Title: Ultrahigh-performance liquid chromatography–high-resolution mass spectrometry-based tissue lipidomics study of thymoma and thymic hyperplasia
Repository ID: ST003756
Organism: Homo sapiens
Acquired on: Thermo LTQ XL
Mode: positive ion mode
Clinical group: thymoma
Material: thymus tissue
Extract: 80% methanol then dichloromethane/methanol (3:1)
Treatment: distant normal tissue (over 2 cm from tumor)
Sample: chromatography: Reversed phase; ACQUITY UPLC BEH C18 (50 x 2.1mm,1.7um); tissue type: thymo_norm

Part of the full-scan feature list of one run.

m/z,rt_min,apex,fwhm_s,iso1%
484.279,0.89,1.2e4,6,-
508.337,0.89,1.0e4,5,-
297.242,0.89,1.0e4,7,-
706.426,0.89,1.0e4,7,-
1002.575,0.89,6.9e3,6,-
1111.616,0.89,5.5e3,14,-
644.491,0.90,5.6e4,4,26
688.517,0.90,3.2e4,4,40
479.306,0.90,2.7e4,4,-
273.493,0.90,2.4e4,7,-
516.247,0.90,2.2e4,6,-
548.297,0.90,2.1e4,7,46
666.394,0.90,2.0e4,5,-
440.383,0.90,1.9e4,7,-
482.322,0.90,1.9e4,5,-
502.372,0.90,1.4e4,7,-
550.443,0.90,1.4e4,5,-
1003.535,0.90,1.1e4,4,-
718.424,0.90,1.1e4,7,-
692.411,0.90,7.9e3,12,-
480.155,0.92,4.8e4,5,-
463.129,0.92,3.4e4,4,-
720.442,0.92,2.4e4,7,37
1023.637,0.92,2.3e4,6,-
530.345,0.92,2.1e4,7,-
674.401,0.92,1.2e4,6,-
624.384,0.92,1.0e4,8,-
746.456,0.92,1.0e4,7,-
370.294,0.92,8.1e3,5,-
732.441,0.92,7.7e3,19,-
577.368,0.92,7.0e3,4,-
651.402,0.92,6.6e3,6,-
600.465,0.93,7.8e4,5,28
242.284,0.93,6.0e4,5,-
610.369,0.93,4.9e4,5,24
973.620,0.93,3.6e4,4,36
336.325,0.93,2.0e4,5,-
609.384,0.93,1.7e4,4,-
466.292,0.93,1.3e4,5,-
708.442,0.93,1.2e4,6,57
704.410,0.93,1.1e4,4,-
665.420,0.93,1.1e4,10,-
533.341,0.93,1.0e4,4,-
658.508,0.93,9.8e3,5,-
722.471,0.93,9.3e3,9,-
1031.606,0.93,9.2e3,6,-
634.369,0.93,7.0e3,5,-
706.463,0.95,8.5e4,5,40
278.247,0.95,5.2e4,6,-
999.637,0.95,3.1e4,5,45
680.447,0.95,2.4e4,6,27
648.384,0.95,2.3e4,6,32
580.358,0.95,2.3e4,8,-
312.325,0.95,2.3e4,5,-
397.378,0.95,2.0e4,5,-
722.456,0.95,2.0e4,7,48
399.393,0.95,1.9e4,5,-
614.480,0.95,1.8e4,4,-
676.416,0.95,1.5e4,5,-
1025.654,0.95,1.4e4,5,-
344.315,0.95,1.1e4,6,-
444.367,0.95,9.7e3,4,-
198.713,0.95,8.7e3,8,-
355.331,0.95,8.3e3,5,-
256.263,0.95,6.7e3,7,-
734.458,0.95,5.7e3,18,-
652.416,0.96,3.5e4,5,35
690.431,0.96,2.8e4,9,-
650.400,0.96,2.4e4,8,-
958.595,0.96,1.6e4,5,-
452.371,0.96,1.3e4,5,-
429.404,0.96,1.2e4,8,-
534.292,0.96,1.0e4,5,-
662.400,0.96,1.0e4,6,-
679.436,0.96,9.6e3,6,-
744.441,0.96,9.1e3,7,-
124.086,0.96,8.9e3,5,-
517.369,0.96,6.9e3,4,-
435.428,0.96,6.6e3,5,-
1142.246,0.96,5.6e3,4,-
282.279,0.98,6.4e4,6,-
620.390,0.98,4.9e4,5,31
1009.621,0.98,3.7e4,5,50
975.638,0.98,3.7e4,5,61
636.384,0.98,2.4e4,8,43
480.339,0.98,2.4e4,6,-
570.455,0.98,2.1e4,6,-
646.405,0.98,2.0e4,6,-
983.608,0.98,1.2e4,6,-
622.369,0.98,1.1e4,10,-
1017.684,0.98,1.1e4,5,-
429.316,0.98,1.1e4,9,-
399.357,0.98,9.5e3,5,-
339.288,0.98,9.5e3,5,-
1051.669,0.98,9.3e3,4,-
441.330,0.98,9.1e3,4,-
606.375,0.98,9.0e3,5,-
295.274,0.98,8.9e3,5,-
339.336,0.98,7.7e3,5,-
802.193,0.98,7.3e3,7,125
